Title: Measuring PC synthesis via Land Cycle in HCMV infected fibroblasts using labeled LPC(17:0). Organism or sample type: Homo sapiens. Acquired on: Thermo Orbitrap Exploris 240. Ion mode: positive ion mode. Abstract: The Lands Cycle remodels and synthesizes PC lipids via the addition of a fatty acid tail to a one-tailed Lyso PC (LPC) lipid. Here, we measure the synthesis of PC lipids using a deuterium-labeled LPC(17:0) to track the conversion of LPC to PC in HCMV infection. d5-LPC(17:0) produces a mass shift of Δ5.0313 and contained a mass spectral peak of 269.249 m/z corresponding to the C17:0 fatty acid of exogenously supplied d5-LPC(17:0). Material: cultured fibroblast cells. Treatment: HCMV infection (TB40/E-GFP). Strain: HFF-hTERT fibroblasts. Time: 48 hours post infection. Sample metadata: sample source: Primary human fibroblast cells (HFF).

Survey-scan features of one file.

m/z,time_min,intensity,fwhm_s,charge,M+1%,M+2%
741.732,12.53,1.8e5,9,-,-,-
968.770,12.53,7.1e4,15,1,93,-
998.911,12.54,1.4e5,6,-,-,-
1052.865,12.54,8.3e4,6,1,74,-
1318.118,12.54,6.3e4,12,-,-,-
895.773,12.56,2.0e5,6,-,-,-
670.649,12.57,8.0e4,5,1,40,-
834.791,12.57,6.7e4,5,-,-,-
770.681,12.58,3.7e5,5,1,58,20
675.605,12.58,2.3e5,5,1,53,-
854.775,12.58,2.2e5,6,1,74,23
775.636,12.58,1.8e5,4,1,56,-
978.848,12.58,9.3e4,16,-,-,-
768.751,12.58,7.9e4,8,-,-,-
901.725,12.58,6.5e4,14,-,-,-
703.581,12.60,6.9e4,12,-,-,-
925.745,12.60,6.5e4,5,1,77,-
687.605,12.61,5.9e5,9,1,50,16
682.650,12.61,4.0e5,8,1,49,13
873.732,12.61,1.3e5,5,1,54,-
922.880,12.62,6.1e5,5,1,61,22
766.744,12.62,4.4e5,9,1,55,-
894.848,12.62,3.7e5,5,1,57,15
933.788,12.62,1.9e5,9,1,67,-
908.863,12.62,1.6e5,8,1,68,-
724.697,12.62,5.8e4,9,-,-,-
928.833,12.63,6.1e5,18,1,66,-
1012.926,12.63,3.7e5,11,1,70,-
916.833,12.63,2.5e5,10,1,52,-
979.851,12.63,7.2e4,11,-,-,-
507.365,12.63,5.7e4,14,-,-,-
725.621,12.64,5.8e5,5,1,58,17
790.743,12.64,1.9e5,3,1,55,-
240.269,12.64,1.8e5,4,-,-,-
663.606,12.64,1.3e5,5,1,52,-
762.712,12.64,1.1e5,4,1,47,-
741.595,12.65,6.2e4,5,-,-,-
921.789,12.65,5.6e4,9,-,-,-
899.747,12.68,2.3e5,6,1,70,24
951.760,12.68,8.9e4,5,1,81,-
429.145,12.69,6.7e4,37,-,-,-
675.554,12.69,6.3e4,21,-,-,-
920.864,12.71,6.5e5,6,1,67,-
934.879,12.71,4.4e5,7,1,60,-
1038.942,12.71,1.9e5,5,1,53,29
266.284,12.71,8.9e4,4,-,-,-
1317.115,12.71,8.0e4,11,-,-,-
793.764,12.71,7.4e4,4,-,-,-
1024.927,12.71,7.0e4,3,1,46,-
959.803,12.71,6.1e4,9,1,80,-
380.352,12.71,5.7e4,19,-,-,-
713.620,12.72,7.9e4,4,-,-,-
1319.128,12.72,6.0e4,11,1,104,-
968.863,12.72,5.8e4,26,-,-,-
709.669,12.72,5.8e4,4,-,-,-
537.535,12.72,5.5e4,25,-,-,-
954.848,12.73,2.4e5,12,1,80,-
746.681,12.74,2.8e5,7,1,66,21
925.761,12.74,1.3e5,7,1,71,-
751.636,12.74,1.2e5,8,1,59,-
792.759,12.74,9.2e4,4,-,-,-
708.666,12.74,7.6e4,5,-,-,-
974.911,12.75,5.8e5,8,1,74,-
946.879,12.75,3.5e5,8,1,72,-
830.775,12.75,1.7e5,8,1,73,23
691.579,12.75,1.6e5,6,1,53,-
1870.502,12.75,6.9e4,4,1,76,69
977.776,12.75,5.2e4,5,-,-,-
760.585,12.77,4.1e5,3,1,43,-
1407.360,12.77,2.1e5,4,1,97,53
712.697,12.77,2.1e5,5,-,-,-
786.601,12.77,2.1e5,3,-,-,-
788.616,12.77,1.5e5,6,-,-,-
758.570,12.77,7.4e4,6,-,-,-
732.553,12.77,6.7e4,6,-,-,-
1323.266,12.78,4.5e5,4,1,100,55
740.728,12.78,3.5e5,6,1,56,16
713.700,12.78,1.8e5,4,-,-,-
371.358,12.78,1.4e5,8,-,-,-
1980.835,12.78,1.2e5,4,1,161,-
810.791,12.78,1.1e5,6,1,59,-
726.713,12.78,8.8e4,5,1,55,-
1562.403,12.78,8.0e4,4,1,123,83
1306.240,12.78,7.7e4,4,1,122,-
1065.883,12.78,6.4e4,6,-,-,-
866.817,12.81,4.6e5,4,1,55,21
1354.236,12.81,3.6e5,4,1,104,56
1349.281,12.81,2.1e5,3,1,106,65
951.914,12.81,1.7e5,4,1,42,-
894.885,12.81,1.3e5,4,1,48,-
1026.941,12.81,8.1e4,8,1,44,-
871.772,12.81,7.3e4,5,-,-,-
1433.377,12.81,6.6e4,3,-,-,-
1000.927,12.82,1.6e5,8,1,81,-
942.848,12.82,1.6e5,13,1,53,-
981.867,12.82,1.2e5,20,-,-,-
766.744,12.83,4.1e5,5,1,61,22
752.728,12.83,1.6e5,4,1,50,-
769.608,12.83,6.8e4,5,1,53,-
1014.942,12.84,5.2e5,9,1,69,-
